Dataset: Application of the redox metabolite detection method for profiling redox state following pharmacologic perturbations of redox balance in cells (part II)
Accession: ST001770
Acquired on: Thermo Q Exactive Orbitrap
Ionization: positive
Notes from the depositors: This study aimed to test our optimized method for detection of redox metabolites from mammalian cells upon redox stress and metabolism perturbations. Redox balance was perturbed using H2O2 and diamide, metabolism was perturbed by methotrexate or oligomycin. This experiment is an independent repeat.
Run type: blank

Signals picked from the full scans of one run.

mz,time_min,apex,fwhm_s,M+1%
459.361,2.03,3.7e4,11,-
175.119,2.03,3.7e4,28,-
159.157,2.03,3.4e4,15,-
304.175,2.03,3.3e4,9,-
437.344,2.03,3.2e4,11,-
708.484,2.07,4.2e4,31,-
153.127,2.07,3.9e4,46,-
397.165,2.07,3.8e4,9,-
400.305,2.07,3.7e4,11,-
634.450,2.07,3.4e4,13,-
209.164,2.07,3.0e4,11,-
166.107,2.10,4.0e4,24,-
206.066,2.10,3.9e4,17,-
198.185,2.10,3.8e4,17,-
91.054,2.10,3.8e4,11,-
214.252,2.10,3.8e4,22,-
458.346,2.10,3.5e4,9,-
73.065,2.14,4.0e4,17,-
177.091,2.14,4.0e4,28,-
185.117,2.14,3.5e4,15,-
306.299,2.18,3.1e4,9,-
131.118,2.18,3.1e4,13,-
360.310,2.21,4.1e4,17,-
432.237,2.21,4.1e4,13,-
262.143,2.21,3.8e4,22,-
357.146,2.21,3.5e4,9,-
161.107,2.21,3.5e4,20,-
124.091,2.21,3.4e4,13,-
416.372,2.21,3.4e4,24,-
70.065,2.21,3.4e4,13,-
300.264,2.25,4.1e4,9,-
256.263,2.25,3.8e4,13,-
308.206,2.25,2.9e4,11,-
267.171,2.25,2.9e4,11,-
74.089,2.29,3.9e4,11,-
212.149,2.29,3.7e4,11,-
340.284,2.29,3.7e4,15,-
287.221,2.32,3.9e4,35,-
143.039,2.32,3.6e4,28,-
684.574,2.32,3.5e4,17,-
663.451,2.32,3.4e4,50,-
111.055,2.32,3.1e4,9,-
114.111,2.36,4.0e4,31,-
268.893,2.36,3.6e4,9,-
373.097,2.36,3.3e4,11,-
120.972,2.36,3.3e4,9,-
186.168,2.39,4.0e4,11,-
98.096,2.39,3.2e4,13,-
127.112,2.39,3.0e4,9,-
194.154,2.39,2.6e4,11,-
445.119,2.39,2.6e4,13,-
388.254,2.43,3.8e4,9,-
213.159,2.43,3.7e4,13,-
160.133,2.43,3.4e4,24,-
612.180,2.43,3.0e4,26,-
357.146,2.43,3.0e4,9,-
144.065,2.43,3.0e4,9,-
179.126,2.43,2.9e4,13,-
147.080,2.43,2.7e4,9,-
185.184,2.43,2.5e4,9,-
123.080,2.43,2.5e4,15,-
150.026,2.47,3.3e4,28,-
180.102,2.47,3.2e4,13,-
458.347,2.47,3.2e4,9,-
376.059,2.47,3.1e4,9,-
76.103,2.47,3.0e4,9,-
262.179,2.47,2.9e4,11,-
468.388,2.47,2.7e4,9,-
310.310,2.50,4.1e4,35,-
577.412,2.50,3.9e4,48,-
166.107,2.50,3.8e4,11,-
74.102,2.50,3.8e4,9,-
96.081,2.50,3.7e4,11,-
229.199,2.50,3.5e4,24,-
336.104,2.50,3.3e4,11,-
126.055,2.50,2.9e4,11,-
170.117,2.54,4.1e4,57,-
132.065,2.54,3.8e4,9,-
402.015,2.54,3.8e4,13,-
240.084,2.54,3.8e4,37,-
178.035,2.54,3.6e4,15,-
306.300,2.54,3.5e4,15,-
215.157,2.54,3.3e4,24,-
294.227,2.58,3.8e4,17,-
139.106,2.58,3.6e4,13,-
168.977,2.58,3.3e4,13,-
199.217,2.58,3.1e4,9,-
149.013,2.58,2.9e4,9,-
166.134,2.61,3.6e4,15,-
149.060,2.61,3.6e4,9,-
213.159,2.61,3.6e4,26,-
125.096,2.61,3.6e4,11,-
252.123,2.61,3.5e4,44,-
116.070,2.61,3.3e4,11,-
168.138,2.65,3.6e4,13,-
468.298,2.65,3.5e4,46,-
297.242,2.65,3.5e4,22,-
280.104,2.65,3.3e4,13,-
708.484,2.69,4.1e4,17,-
426.209,2.69,4.0e4,26,-
196.154,2.69,3.8e4,9,-
183.101,2.69,3.4e4,20,-
227.183,2.69,3.3e4,15,-
330.263,2.69,3.1e4,11,-
685.200,2.69,3.0e4,39,-
138.091,2.69,2.9e4,13,-
361.365,2.69,2.6e4,11,-
306.180,2.69,2.5e4,13,-
290.268,2.72,3.9e4,17,-
214.252,2.72,3.7e4,31,-
621.438,2.72,3.5e4,15,-
612.180,2.72,3.5e4,9,-
124.082,2.72,3.4e4,15,-
215.157,2.72,3.3e4,11,-
737.543,2.72,3.3e4,9,-
202.143,2.72,3.2e4,9,-
209.164,2.72,3.1e4,13,-
266.914,2.72,2.8e4,17,-
249.205,2.72,2.4e4,15,-
262.143,2.76,4.1e4,22,-
131.118,2.76,3.4e4,9,-
206.066,2.76,3.2e4,15,-
103.955,2.76,3.1e4,11,-
424.362,2.76,3.0e4,11,-
183.138,2.76,2.7e4,13,-
136.105,2.80,2.8e4,9,-
87.092,2.83,4.2e4,44,-
161.107,2.83,3.8e4,77,-
388.253,2.83,3.6e4,17,-
322.294,2.83,3.5e4,59,-
111.117,2.83,2.3e4,9,-
197.153,2.87,3.6e4,22,-
242.222,2.87,3.0e4,11,-
168.138,2.87,2.9e4,28,-
213.094,2.87,2.8e4,15,-
144.065,2.87,2.5e4,11,-
344.315,2.90,3.9e4,42,-
663.452,2.90,3.8e4,13,-
207.174,2.90,3.7e4,42,-
229.199,2.90,3.6e4,13,-
213.196,2.90,3.6e4,9,-
196.126,2.90,3.5e4,17,-
232.169,2.90,3.0e4,9,-
262.143,2.94,3.2e4,11,-
98.984,2.94,3.0e4,9,-
236.221,2.98,4.0e4,33,-
116.070,2.98,3.7e4,33,-
290.268,2.98,3.7e4,11,-
143.039,2.98,3.4e4,17,-
114.111,2.98,3.4e4,18,-
304.299,2.98,3.1e4,11,-
429.320,2.98,3.0e4,31,-
306.299,2.98,2.6e4,15,-
125.096,3.01,4.0e4,24,-
472.362,3.01,3.5e4,9,-
357.988,3.01,3.4e4,15,-
120.972,3.01,3.4e4,9,-
319.894,3.01,3.0e4,17,-
233.174,3.01,2.8e4,17,-
253.179,3.05,4.0e4,57,-
533.386,3.05,3.9e4,57,-
292.907,3.05,3.7e4,24,-
142.948,3.09,3.9e4,61,-
185.201,3.09,3.6e4,11,-
330.263,3.09,3.5e4,24,-
361.365,3.09,3.4e4,22,-
74.101,3.09,3.3e4,20,-
304.175,3.09,3.3e4,11,-
116.053,3.09,3.1e4,20,-
194.154,3.09,2.8e4,9,-
411.178,3.09,2.6e4,22,-
153.050,3.12,3.3e4,20,-
237.169,3.12,3.3e4,24,-
166.134,3.12,3.0e4,9,-
185.117,3.12,2.9e4,9,-
150.027,3.12,2.8e4,11,-
550.240,3.12,2.7e4,11,-
186.912,3.12,2.6e4,9,-
458.346,3.16,4.0e4,39,-
372.101,3.16,3.9e4,20,-
287.221,3.16,3.7e4,20,-
150.127,3.16,3.2e4,24,-
397.165,3.16,2.9e4,13,-
91.054,3.20,3.7e4,13,-
197.153,3.20,3.5e4,28,-
126.055,3.20,3.5e4,11,-
262.179,3.20,3.2e4,15,-
185.153,3.20,3.1e4,11,-
130.086,3.20,3.0e4,22,-
684.574,3.20,2.8e4,15,-
713.608,3.20,2.6e4,9,-
376.059,3.23,3.9e4,35,-
268.893,3.23,3.8e4,31,-
170.117,3.23,3.2e4,11,-
181.122,3.23,3.2e4,24,-
336.104,3.23,3.0e4,13,-
178.035,3.27,3.6e4,37,-
215.222,3.27,3.3e4,9,-
174.992,3.27,2.8e4,20,-
634.450,3.27,2.6e4,11,-
426.209,3.31,3.5e4,11,-
150.026,3.34,4.0e4,15,-
101.060,3.34,4.0e4,31,-
468.388,3.34,3.7e4,11,-
139.106,3.34,3.6e4,48,-
384.402,3.34,3.6e4,11,-
214.253,3.34,3.6e4,28,-
203.223,3.34,3.5e4,9,-
114.111,3.34,3.2e4,17,-
116.053,3.34,3.0e4,9,-
295.226,3.34,2.7e4,11,-
477.396,3.34,2.5e4,11,-
168.138,3.38,4.1e4,9,-
229.199,3.38,4.0e4,33,-
376.059,3.38,4.0e4,39,-
143.039,3.38,3.8e4,18,-
177.054,3.38,3.7e4,55,-
590.424,3.38,3.5e4,55,-
170.129,3.38,2.9e4,9,-
280.104,3.38,2.9e4,17,-
185.153,3.38,2.6e4,9,-
240.084,3.42,3.9e4,52,-
120.972,3.42,2.6e4,11,-
206.066,3.45,3.5e4,11,-
441.270,3.45,3.3e4,13,-
223.063,3.45,3.2e4,44,-
422.383,3.45,3.2e4,11,-
372.101,3.45,3.1e4,33,-
175.119,3.45,3.1e4,20,-
183.101,3.45,3.0e4,11,-
577.412,3.49,3.6e4,28,-
612.180,3.49,2.8e4,22,-
308.206,3.49,2.1e4,7,-
262.179,3.52,3.1e4,9,-
198.185,3.52,2.7e4,9,-
174.992,3.56,3.4e4,9,-
215.157,3.56,3.4e4,26,-
153.127,3.56,3.3e4,15,-
177.091,3.56,3.3e4,57,-
187.180,3.56,3.1e4,37,-
178.035,3.56,3.1e4,9,-
384.402,3.56,3.1e4,15,-
758.218,3.56,2.9e4,20,-
378.357,3.56,2.9e4,13,-
685.201,3.56,2.8e4,9,-
472.362,3.60,4.1e4,31,-
201.159,3.60,4.1e4,13,-
158.137,3.60,3.4e4,13,-
468.297,3.60,3.2e4,11,-
131.118,3.60,3.1e4,9,-
125.107,3.60,2.9e4,9,-
365.206,3.63,4.1e4,44,-
268.893,3.63,3.5e4,22,-
330.263,3.63,3.1e4,17,-
124.039,3.63,2.8e4,11,-
150.128,3.67,4.1e4,35,-
196.126,3.67,4.0e4,46,-
287.221,3.67,3.9e4,11,-
140.107,3.67,3.7e4,42,-
304.175,3.67,3.7e4,33,-
198.185,3.67,3.4e4,39,-
116.070,3.67,3.2e4,28,-
227.200,3.67,2.8e4,17,-
244.932,3.67,2.5e4,9,-
180.159,3.67,2.3e4,9,-
91.054,3.71,4.1e4,26,-
252.122,3.71,3.4e4,15,-
384.310,3.71,3.3e4,11,-
294.227,3.71,3.2e4,26,-
143.039,3.71,3.1e4,9,-
445.119,3.71,2.8e4,17,-
79.021,3.71,2.3e4,11,-
416.372,3.74,4.0e4,28,-
178.035,3.74,3.8e4,22,-
709.513,3.74,3.5e4,28,-
262.143,3.74,3.5e4,55,-
752.512,3.74,3.3e4,22,-
290.883,3.74,3.2e4,9,-
194.154,3.74,3.1e4,37,-
131.085,3.74,2.2e4,9,-
207.174,3.78,3.8e4,13,-
158.173,3.78,3.8e4,33,-
181.122,3.78,3.4e4,24,-
317.996,3.78,3.1e4,11,-
139.075,3.78,2.8e4,9,-
550.216,3.78,2.7e4,11,-
124.091,3.82,3.0e4,15,-
214.253,3.82,3.0e4,9,-
361.365,3.82,2.6e4,11,-
424.362,3.85,4.1e4,13,-
73.065,3.85,3.6e4,33,-
124.082,3.85,3.0e4,11,-
354.336,3.85,3.0e4,15,-
380.873,3.85,2.4e4,9,-
233.174,3.89,3.3e4,11,-
198.149,3.89,2.8e4,15,-
614.482,3.93,4.2e4,17,-
183.101,3.93,4.2e4,22,-
166.107,3.93,4.2e4,57,-
709.514,3.93,3.7e4,9,-
170.128,3.93,3.5e4,13,-
262.179,3.93,3.5e4,11,-
87.092,3.93,3.3e4,17,-
185.153,3.93,3.2e4,9,-
512.414,3.93,2.6e4,28,-
304.175,3.96,3.8e4,11,-
297.242,3.96,3.5e4,33,-
384.310,3.96,3.3e4,22,-
634.450,3.96,3.2e4,9,-
213.185,3.96,2.4e4,9,-
317.996,4.00,3.9e4,22,-
162.076,4.00,3.7e4,20,-
429.320,4.00,3.3e4,50,-
330.263,4.03,3.3e4,13,-
131.118,4.03,3.2e4,22,-
175.119,4.03,3.2e4,17,-
109.101,4.03,2.7e4,17,-
256.263,4.07,4.2e4,59,-
139.106,4.07,4.0e4,28,-
340.283,4.07,3.9e4,22,-
168.977,4.07,3.8e4,39,-
214.252,4.07,3.2e4,11,-
294.227,4.07,3.2e4,11,-
227.183,4.07,3.0e4,13,-
140.126,4.11,4.2e4,15,-
533.387,4.11,3.9e4,15,-
478.388,4.11,3.5e4,24,-
236.221,4.11,3.3e4,42,-
341.269,4.11,3.2e4,24,-
665.463,4.11,2.7e4,11,-
238.199,4.14,3.8e4,28,-
577.412,4.14,3.8e4,37,-
125.096,4.14,3.7e4,59,-
224.881,4.14,3.1e4,22,-
128.070,4.14,3.1e4,24,-
115.095,4.14,3.1e4,44,-
227.200,4.14,2.9e4,24,-
233.174,4.14,2.9e4,9,-
361.365,4.14,2.8e4,11,-
402.015,4.18,3.9e4,33,-
150.026,4.18,3.8e4,20,-
101.060,4.18,3.8e4,57,-
132.065,4.18,3.6e4,9,-
237.169,4.18,3.6e4,9,-
710.590,4.18,3.5e4,31,-
183.138,4.18,3.2e4,13,-
280.162,4.18,3.1e4,15,-
126.091,4.18,2.9e4,9,-
336.310,4.18,2.8e4,9,-
215.157,4.18,2.6e4,9,-
371.162,4.22,3.5e4,42,-
136.112,4.22,3.4e4,52,-
249.206,4.22,3.4e4,22,-
685.200,4.22,2.9e4,15,-
186.912,4.22,2.6e4,11,-
191.128,4.22,2.6e4,9,-
131.118,4.25,2.9e4,9,-
213.094,4.25,2.5e4,11,-
128.107,4.29,4.2e4,133,-
98.984,4.29,3.7e4,144,-
107.070,4.29,2.6e4,24,-
306.299,4.33,3.8e4,35,-
180.102,4.33,3.7e4,13,-
357.146,4.33,3.6e4,37,-
376.059,4.33,3.6e4,52,-
621.438,4.33,3.4e4,11,-
113.060,4.33,3.4e4,11,-
318.899,4.33,3.2e4,15,-
174.992,4.33,2.9e4,15,-
280.104,4.33,2.7e4,9,-
287.221,4.36,4.1e4,87,-
197.153,4.36,3.4e4,44,-
424.362,4.36,3.3e4,15,-
217.107,4.36,3.2e4,9,-
515.412,4.36,3.2e4,17,-
288.253,4.36,2.4e4,15,-
238.199,4.40,3.3e4,11,-
336.104,4.40,3.2e4,22,-
314.146,4.40,2.2e4,9,-
492.453,4.44,4.0e4,59,-
91.054,4.44,3.5e4,31,-
153.127,4.44,3.4e4,15,-
118.122,4.44,3.3e4,13,-
153.050,4.44,3.3e4,24,-
249.205,4.44,3.1e4,15,-
185.153,4.44,2.8e4,26,-
193.158,4.47,4.2e4,66,-
117.138,4.47,3.7e4,11,-
533.386,4.47,3.6e4,42,-
280.162,4.47,3.4e4,17,-
612.180,4.47,3.2e4,22,-
170.165,4.47,3.1e4,15,-
708.484,4.51,4.0e4,55,-
196.126,4.51,3.8e4,15,-
122.006,4.51,3.3e4,22,-
206.066,4.51,3.2e4,15,-
304.175,4.51,3.2e4,15,-
252.122,4.51,3.2e4,15,-
372.100,4.51,2.5e4,9,-
378.357,4.51,2.5e4,9,-
